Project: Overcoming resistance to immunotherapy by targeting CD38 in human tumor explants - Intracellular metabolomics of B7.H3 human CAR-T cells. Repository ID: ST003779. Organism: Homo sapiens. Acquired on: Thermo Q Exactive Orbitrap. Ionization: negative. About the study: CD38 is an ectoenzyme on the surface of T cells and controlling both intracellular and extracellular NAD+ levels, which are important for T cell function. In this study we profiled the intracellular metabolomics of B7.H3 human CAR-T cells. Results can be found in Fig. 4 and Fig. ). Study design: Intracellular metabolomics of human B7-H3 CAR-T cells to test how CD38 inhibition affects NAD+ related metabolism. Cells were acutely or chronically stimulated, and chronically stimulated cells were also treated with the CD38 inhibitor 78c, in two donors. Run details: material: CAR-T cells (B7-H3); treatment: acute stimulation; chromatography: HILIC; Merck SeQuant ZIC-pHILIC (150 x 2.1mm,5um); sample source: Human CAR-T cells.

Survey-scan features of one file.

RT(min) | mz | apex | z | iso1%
14.28 | 133.014 | 1.8e5 | - | -
14.32 | 187.024 | 1.8e5 | - | -
14.35 | 259.009 | 5.2e5 | 1 | 10
14.37 | 94.993 | 2.8e5 | - | -
14.39 | 273.025 | 2.7e5 | 1 | 13
14.43 | 358.041 | 2.0e5 | - | -
14.45 | 242.961 | 3.1e5 | - | -
14.53 | 387.020 | 2.9e5 | 1 | 21
14.53 | 379.052 | 2.0e5 | - | -
14.59 | 135.945 | 6.9e5 | - | -
14.65 | 196.976 | 8.5e5 | 1 | 4
14.69 | 192.911 | 5.8e5 | - | -
14.71 | 273.882 | 1.1e6 | 1 | 6
14.71 | 196.903 | 4.9e5 | - | -
14.73 | 116.928 | 1.4e6 | - | -
14.73 | 350.860 | 1.2e6 | - | -
14.73 | 274.880 | 5.1e5 | - | -
14.73 | 352.857 | 1.7e5 | - | -
14.75 | 271.009 | 1.9e5 | - | -
14.77 | 270.888 | 2.9e5 | - | -
14.83 | 428.837 | 2.6e5 | 1 | 34
14.85 | 149.009 | 8.5e5 | - | -
14.85 | 135.945 | 7.4e5 | - | -
14.85 | 299.004 | 4.4e5 | 1 | 12
14.85 | 351.860 | 3.3e5 | - | -
14.89 | 258.920 | 9.6e5 | - | -
14.89 | 320.895 | 3.6e5 | - | -
14.91 | 94.993 | 3.3e5 | - | -
14.91 | 227.019 | 1.6e5 | - | -
14.93 | 118.998 | 1.8e5 | - | -
14.97 | 358.880 | 2.5e5 | - | -
15.03 | 112.937 | 6.1e5 | - | -
15.09 | 134.973 | 1.7e5 | - | -
15.17 | 337.898 | 1.9e5 | - | -
15.19 | 299.062 | 2.4e5 | - | -
15.27 | 220.936 | 2.7e5 | - | -
15.31 | 96.977 | 5.3e5 | - | -
15.31 | 408.898 | 1.7e5 | - | -
15.43 | 474.842 | 3.4e5 | - | -
15.43 | 396.865 | 3.3e5 | - | -
15.43 | 414.875 | 2.9e5 | - | -
15.45 | 238.891 | 1.4e6 | - | -
15.45 | 260.873 | 3.7e5 | - | -
15.45 | 335.902 | 2.4e5 | - | -
15.45 | 158.925 | 1.7e5 | - | -
15.51 | 336.898 | 8.1e5 | - | -
15.57 | 406.902 | 1.1e6 | 1 | 22
15.57 | 94.993 | 3.4e5 | - | -
15.65 | 135.945 | 1.0e6 | - | -
15.67 | 484.879 | 5.1e5 | 1 | 30
15.71 | 96.970 | 4.9e5 | - | -
15.73 | 310.902 | 5.5e5 | - | -
15.79 | 96.977 | 5.4e5 | - | -
15.81 | 562.857 | 2.2e5 | - | -
15.87 | 100.985 | 7.4e5 | - | -
15.93 | 370.869 | 2.3e5 | - | -
15.95 | 170.997 | 3.4e5 | - | -
15.99 | 100.985 | 7.7e5 | - | -
16.03 | 96.977 | 5.0e5 | - | -
16.09 | 135.945 | 1.0e6 | - | -
16.09 | 328.925 | 5.9e5 | - | -
16.09 | 137.940 | 4.4e5 | - | -
16.09 | 250.947 | 3.5e5 | - | -
16.23 | 411.089 | 2.7e5 | - | -
16.33 | 94.993 | 4.3e5 | - | -
16.41 | 135.945 | 8.2e5 | - | -
16.43 | 96.977 | 5.0e5 | - | -
16.47 | 154.959 | 2.1e5 | - | -
16.49 | 100.985 | 8.7e5 | - | -
16.53 | 314.886 | 2.5e5 | - | -
16.53 | 254.918 | 1.6e5 | - | -
16.59 | 94.993 | 4.1e5 | - | -
16.61 | 135.945 | 8.1e5 | - | -
16.69 | 95.980 | 1.2e6 | - | -
16.69 | 96.970 | 9.2e5 | - | -
16.69 | 96.977 | 8.1e5 | - | -
16.69 | 83.025 | 5.6e5 | - | -
16.69 | 138.987 | 4.5e5 | - | -
16.69 | 109.040 | 2.5e5 | - | -
16.69 | 235.953 | 2.2e5 | - | -
16.69 | 175.024 | 1.7e5 | - | -
16.69 | 94.984 | 1.7e5 | - | -
16.69 | 86.025 | 1.6e5 | - | -
16.71 | 208.934 | 5.8e5 | - | -
16.71 | 90.971 | 4.7e5 | - | -
16.71 | 98.024 | 3.1e5 | - | -
16.71 | 111.020 | 2.5e5 | - | -
16.71 | 99.020 | 2.4e5 | - | -
16.71 | 96.009 | 2.2e5 | - | -
16.71 | 286.911 | 2.2e5 | - | -
16.71 | 210.931 | 2.2e5 | - | -
16.71 | 156.943 | 2.2e5 | - | -
16.71 | 100.004 | 2.2e5 | - | -
16.71 | 114.019 | 1.8e5 | - | -
16.71 | 74.994 | 1.7e5 | - | -
16.71 | 74.025 | 1.7e5 | - | -
16.73 | 94.993 | 4.7e5 | - | -
16.73 | 172.970 | 3.3e5 | - | -
16.75 | 162.960 | 8.1e5 | - | -
16.75 | 228.931 | 5.8e5 | - | -
16.75 | 244.905 | 2.5e5 | - | -
16.75 | 204.913 | 2.4e5 | - | -
16.75 | 280.902 | 1.7e5 | - | -
16.77 | 100.985 | 9.8e5 | - | -
16.77 | 122.967 | 2.6e5 | - | -
16.77 | 188.939 | 2.0e5 | - | -
16.77 | 313.930 | 1.7e5 | - | -
16.79 | 194.939 | 2.9e5 | - | -
16.81 | 83.025 | 3.3e5 | - | -
16.91 | 90.971 | 2.3e5 | - | -
16.91 | 99.020 | 1.8e5 | - | -
16.91 | 100.004 | 1.7e5 | - | -
16.91 | 96.009 | 1.7e5 | - | -
16.93 | 406.902 | 3.6e5 | 1 | 24
16.93 | 137.940 | 1.8e5 | - | -
16.93 | 165.040 | 1.7e5 | - | -
16.95 | 232.924 | 1.2e6 | - | -
16.95 | 272.883 | 1.1e6 | - | -
16.95 | 198.954 | 7.3e5 | - | -
16.95 | 237.124 | 5.6e5 | - | -
16.95 | 191.019 | 5.2e5 | - | -
16.95 | 195.905 | 4.7e5 | - | -
16.95 | 135.945 | 4.5e5 | - | -
16.95 | 94.993 | 4.4e5 | - | -
16.95 | 208.934 | 4.0e5 | - | -
16.95 | 174.954 | 3.6e5 | - | -
16.95 | 298.913 | 3.6e5 | - | -
16.95 | 310.902 | 2.9e5 | - | -
16.95 | 336.898 | 2.8e5 | - | -
16.95 | 292.891 | 2.5e5 | - | -
16.95 | 350.860 | 2.4e5 | - | -
16.95 | 273.882 | 2.3e5 | - | -
16.95 | 314.885 | 2.1e5 | 1 | 18
16.95 | 197.958 | 2.0e5 | - | -
16.95 | 286.911 | 1.8e5 | - | -
16.95 | 93.034 | 1.8e5 | - | -
16.95 | 129.019 | 1.7e5 | - | -
16.95 | 210.931 | 1.7e5 | - | -
16.97 | 258.920 | 4.9e5 | - | -
16.97 | 116.928 | 4.6e5 | - | -
16.97 | 170.997 | 2.2e5 | - | -
16.97 | 155.947 | 1.8e5 | - | -
16.99 | 320.895 | 3.0e5 | 1 | 23
16.99 | 120.972 | 1.7e5 | - | -
17.01 | 328.925 | 4.0e5 | - | -
17.01 | 276.931 | 3.2e5 | - | -
17.03 | 188.939 | 2.5e5 | - | -
17.03 | 242.961 | 2.3e5 | - | -
17.05 | 165.019 | 2.1e5 | - | -
17.07 | 95.980 | 7.4e5 | - | -
17.07 | 91.022 | 3.2e5 | - | -
17.07 | 122.967 | 2.9e5 | - | -
17.07 | 235.953 | 2.0e5 | - | -
17.11 | 76.970 | 8.8e5 | - | -
17.11 | 116.959 | 1.9e5 | - | -
17.11 | 140.978 | 1.8e5 | - | -
17.11 | 184.968 | 1.6e5 | - | -
17.21 | 83.025 | 3.7e5 | - | -
17.21 | 156.943 | 2.0e5 | - | -
17.21 | 111.020 | 1.9e5 | - | -
17.21 | 99.020 | 1.9e5 | - | -
17.31 | 258.920 | 4.3e5 | - | -
17.31 | 328.925 | 3.3e5 | 1 | 21
17.31 | 91.022 | 3.0e5 | - | -
17.31 | 250.947 | 3.0e5 | - | -
17.31 | 313.930 | 2.7e5 | - | -
17.31 | 191.019 | 2.7e5 | - | -
17.31 | 220.936 | 2.2e5 | - | -
17.31 | 406.902 | 2.2e5 | - | -
17.31 | 165.019 | 2.0e5 | - | -
17.31 | 208.934 | 1.9e5 | - | -
17.33 | 96.977 | 4.4e5 | - | -
17.33 | 320.895 | 3.0e5 | 1 | 17
17.33 | 204.913 | 2.5e5 | - | -
17.33 | 314.885 | 2.2e5 | 1 | 16
17.33 | 116.959 | 1.9e5 | - | -
17.35 | 254.918 | 2.0e5 | - | -
17.37 | 76.970 | 8.6e5 | - | -
17.37 | 173.957 | 5.9e5 | - | -
17.39 | 154.959 | 2.2e5 | - | -
17.39 | 233.924 | 2.0e5 | - | -
17.39 | 354.878 | 1.7e5 | - | -
17.44 | 376.860 | 1.9e5 | 1 | 18
17.52 | 94.993 | 5.4e5 | - | -
17.52 | 140.978 | 5.0e5 | - | -
17.54 | 96.977 | 7.0e5 | - | -
17.56 | 95.980 | 1.1e6 | - | -
17.56 | 96.969 | 8.8e5 | - | -
17.56 | 84.009 | 4.5e5 | - | -
17.56 | 138.987 | 3.7e5 | - | -
17.56 | 98.967 | 3.3e5 | - | -
17.56 | 89.024 | 3.3e5 | - | -
17.56 | 75.009 | 3.1e5 | - | -
17.56 | 101.024 | 2.9e5 | - | -
17.56 | 87.009 | 2.5e5 | - | -
17.56 | 88.004 | 1.9e5 | - | -
17.56 | 96.985 | 1.7e5 | - | -
17.58 | 94.993 | 5.5e5 | - | -
17.60 | 293.175 | 1.3e6 | 1 | 17
17.60 | 163.072 | 4.0e5 | - | -
17.60 | 242.961 | 3.1e5 | - | -
17.60 | 194.939 | 2.7e5 | - | -
17.60 | 123.902 | 2.3e5 | - | -
17.60 | 164.984 | 1.9e5 | - | -
17.60 | 281.150 | 1.9e5 | - | -
17.60 | 128.035 | 1.8e5 | - | -
17.60 | 171.139 | 1.8e5 | - | -
17.60 | 236.105 | 1.7e5 | - | -
17.62 | 640.780 | 2.3e5 | - | -
17.64 | 255.232 | 6.5e5 | 1 | 17
17.64 | 227.201 | 2.1e5 | - | -
17.68 | 838.728 | 1.8e5 | - | -
17.70 | 100.982 | 1.9e5 | - | -
17.70 | 456.834 | 1.7e5 | - | -
17.72 | 229.024 | 1.8e5 | - | -
17.74 | 228.919 | 8.3e5 | - | -
17.74 | 91.022 | 4.0e5 | - | -
17.74 | 168.973 | 2.0e5 | - | -
17.74 | 478.857 | 2.0e5 | - | -
17.74 | 199.170 | 1.7e5 | - | -
17.76 | 375.869 | 3.4e5 | - | -
17.76 | 355.872 | 3.2e5 | - | -
17.78 | 392.854 | 3.1e5 | - | -
17.80 | 878.211 | 1.0e6 | - | -
17.80 | 898.207 | 6.9e5 | - | -
17.80 | 167.960 | 5.8e5 | - | -
17.80 | 207.953 | 5.6e5 | - | -
17.80 | 96.977 | 5.4e5 | - | -
17.80 | 838.393 | 4.2e5 | - | -
17.80 | 246.897 | 3.8e5 | - | -
17.80 | 186.972 | 3.7e5 | - | -
17.80 | 331.893 | 2.9e5 | - | -
17.80 | 84.990 | 2.2e5 | - | -
17.81 | 767.415 | 1.4e6 | - | -
17.81 | 792.243 | 1.2e6 | - | -
17.81 | 362.890 | 8.7e5 | - | -
17.81 | 932.695 | 6.0e5 | - | -
17.81 | 228.915 | 5.7e5 | - | -
17.81 | 845.728 | 5.6e5 | - | -
17.81 | 82.974 | 5.2e5 | - | -
17.81 | 180.926 | 4.7e5 | - | -
17.81 | 586.817 | 2.8e5 | - | -
17.81 | 780.751 | 2.4e5 | - | -
17.83 | 162.954 | 1.3e6 | - | -
17.83 | 334.916 | 1.0e6 | - | -
17.83 | 378.885 | 8.7e5 | - | -
17.83 | 760.755 | 8.3e5 | - | -
17.83 | 866.719 | 8.3e5 | - | -
17.83 | 789.740 | 8.0e5 | - | -
17.83 | 749.763 | 7.6e5 | - | -
17.83 | 188.956 | 7.1e5 | - | -
17.83 | 931.192 | 6.9e5 | 2 | 174
17.83 | 185.971 | 6.6e5 | - | -
17.83 | 91.639 | 5.6e5 | - | -
17.83 | 454.351 | 5.5e5 | 2 | 75
17.83 | 527.328 | 5.0e5 | - | -
17.83 | 79.865 | 4.7e5 | - | -
17.83 | 878.712 | 4.6e5 | - | -
17.83 | 803.071 | 4.4e5 | - | -
17.83 | 468.854 | 3.8e5 | - | -
17.83 | 70.312 | 3.3e5 | - | -
17.83 | 103.413 | 3.2e5 | - | -
17.83 | 73.977 | 3.0e5 | - | -
17.83 | 449.860 | 3.0e5 | - | -
17.83 | 333.898 | 2.1e5 | - | -
17.85 | 256.926 | 1.3e6 | - | -
17.85 | 190.954 | 1.1e6 | - | -
17.85 | 124.001 | 9.5e5 | - | -
17.85 | 400.895 | 9.1e5 | - | -
17.85 | 335.397 | 8.8e5 | - | -
17.85 | 707.771 | 8.1e5 | - | -
17.85 | 162.969 | 7.7e5 | - | -
17.85 | 82.975 | 6.3e5 | - | -
17.85 | 754.419 | 5.4e5 | - | -
17.85 | 648.118 | 5.1e5 | - | -
17.85 | 102.990 | 5.0e5 | - | -
17.85 | 838.727 | 4.6e5 | - | -
17.85 | 323.904 | 4.6e5 | - | -
17.85 | 79.864 | 3.8e5 | - | -
17.85 | 254.928 | 3.6e5 | - | -
17.85 | 874.048 | 3.6e5 | - | -
17.85 | 76.199 | 3.2e5 | - | -
17.85 | 163.112 | 2.8e5 | - | -
17.87 | 696.773 | 1.1e6 | - | -
17.87 | 944.024 | 1.1e6 | - | -
17.87 | 845.226 | 9.2e5 | - | -
17.87 | 156.955 | 8.4e5 | - | -
17.87 | 732.428 | 7.4e5 | - | -
17.87 | 420.863 | 6.1e5 | - | -
17.87 | 984.174 | 5.8e5 | - | -
17.87 | 719.096 | 5.7e5 | - | -
17.87 | 767.750 | 5.2e5 | - | -
17.87 | 387.878 | 4.7e5 | - | -
17.87 | 417.860 | 4.4e5 | - | -
17.87 | 306.921 | 4.3e5 | - | -
17.87 | 855.728 | 4.2e5 | - | -
17.87 | 315.401 | 4.1e5 | - | -
17.87 | 372.893 | 4.0e5 | - | -
17.87 | 354.891 | 3.8e5 | - | -
17.87 | 825.395 | 3.6e5 | - | -
17.87 | 103.411 | 3.5e5 | - | -
17.87 | 489.853 | 3.2e5 | - | -
17.87 | 93.034 | 3.0e5 | - | -
17.87 | 242.944 | 2.9e5 | - | -
17.87 | 85.752 | 2.7e5 | - | -
17.87 | 684.109 | 2.6e5 | - | -
17.87 | 100.219 | 2.5e5 | - | -
17.87 | 85.751 | 2.4e5 | - | -
17.89 | 873.380 | 1.2e6 | - | -
17.89 | 171.960 | 1.1e6 | - | -
17.89 | 508.834 | 9.6e5 | - | -
17.89 | 966.014 | 8.4e5 | - | -
17.89 | 873.716 | 7.6e5 | - | -
17.89 | 343.896 | 7.0e5 | - | -
17.89 | 860.384 | 6.3e5 | - | -
17.89 | 310.934 | 6.2e5 | - | -
17.89 | 790.074 | 6.1e5 | - | -
17.89 | 895.704 | 6.0e5 | - | -
17.89 | 91.637 | 5.5e5 | - | -
17.89 | 270.941 | 5.5e5 | - | -
17.89 | 402.883 | 5.3e5 | - | -
17.89 | 356.903 | 5.2e5 | - | -
17.89 | 237.932 | 5.1e5 | - | -
17.89 | 951.190 | 5.0e5 | 2 | 97
17.89 | 73.978 | 4.7e5 | - | -
17.89 | 590.814 | 4.5e5 | - | -
17.89 | 655.290 | 4.2e5 | - | -
17.89 | 803.405 | 4.0e5 | - | -
17.89 | 860.717 | 4.0e5 | - | -
17.89 | 70.312 | 3.2e5 | - | -
17.89 | 80.965 | 3.1e5 | - | -
17.89 | 82.087 | 3.0e5 | - | -
17.89 | 82.085 | 2.5e5 | - | -
17.89 | 75.008 | 2.1e5 | - | -
17.91 | 560.316 | 1.3e6 | - | -
17.91 | 895.370 | 1.3e6 | - | -
17.91 | 772.247 | 1.3e6 | 2 | 72
17.91 | 204.970 | 9.5e5 | - | -
17.91 | 303.908 | 7.9e5 | - | -
17.91 | 692.783 | 6.4e5 | - | -
17.91 | 376.906 | 5.3e5 | - | -
17.91 | 266.928 | 4.7e5 | - | -
17.91 | 100.001 | 4.1e5 | - | -
17.91 | 412.885 | 3.4e5 | - | -
17.91 | 966.348 | 3.4e5 | - | -
17.91 | 485.853 | 2.9e5 | - | -
17.93 | 983.674 | 1.3e6 | - | -
17.93 | 400.840 | 1.1e6 | - | -
17.93 | 296.918 | 1.0e6 | - | -
17.93 | 813.736 | 7.1e5 | - | -
17.93 | 334.912 | 6.7e5 | - | -
17.93 | 683.776 | 6.5e5 | - | -
17.93 | 601.804 | 6.2e5 | - | -
17.93 | 268.908 | 5.5e5 | - | -
17.93 | 101.989 | 5.1e5 | - | -
17.93 | 384.875 | 4.8e5 | - | -
17.93 | 661.449 | 4.6e5 | - | -
17.93 | 188.930 | 4.4e5 | - | -
17.93 | 416.898 | 3.6e5 | - | -
17.93 | 168.961 | 3.3e5 | - | -
17.93 | 208.954 | 3.3e5 | - | -
17.93 | 286.890 | 3.2e5 | - | -
17.93 | 76.200 | 3.1e5 | - | -
17.93 | 228.839 | 2.8e5 | - | -
17.93 | 944.358 | 2.3e5 | - | -
17.93 | 83.725 | 2.3e5 | - | -
17.93 | 87.974 | 2.2e5 | - | -
17.93 | 91.740 | 1.8e5 | - | -
17.95 | 580.312 | 1.1e6 | - | -
17.95 | 825.228 | 1.1e6 | - | -
17.95 | 979.344 | 7.0e5 | - | -
17.95 | 817.400 | 5.5e5 | - | -
17.95 | 211.952 | 4.2e5 | - | -
17.95 | 646.787 | 3.5e5 | - | -
17.95 | 87.973 | 2.0e5 | - | -
17.99 | 931.024 | 4.4e5 | - | -
17.99 | 185.975 | 2.9e5 | - | -
18.01 | 389.876 | 1.2e6 | - | -
18.01 | 825.061 | 4.6e5 | - | -
18.01 | 111.020 | 1.8e5 | - | -
18.06 | 186.972 | 2.2e5 | - | -
18.06 | 478.857 | 2.0e5 | - | -
18.06 | 100.001 | 1.9e5 | - | -
18.08 | 162.953 | 8.1e5 | - | -
18.08 | 134.973 | 7.5e5 | - | -
18.08 | 124.001 | 7.2e5 | - | -
18.08 | 417.861 | 2.8e5 | - | -
18.10 | 162.954 | 4.9e5 | - | -
18.10 | 124.971 | 2.5e5 | - | -
18.10 | 737.417 | 1.8e5 | - | -
18.10 | 81.015 | 1.8e5 | - | -
18.12 | 852.715 | 3.4e5 | - | -
18.12 | 900.695 | 2.7e5 | - | -
18.12 | 865.375 | 2.6e5 | - | -
18.12 | 843.384 | 2.0e5 | - | -
18.14 | 355.872 | 1.3e6 | - | -
18.14 | 200.957 | 3.3e5 | - | -
18.14 | 905.691 | 2.8e5 | - | -
18.14 | 885.698 | 2.6e5 | - | -
18.14 | 958.677 | 2.5e5 | - | -
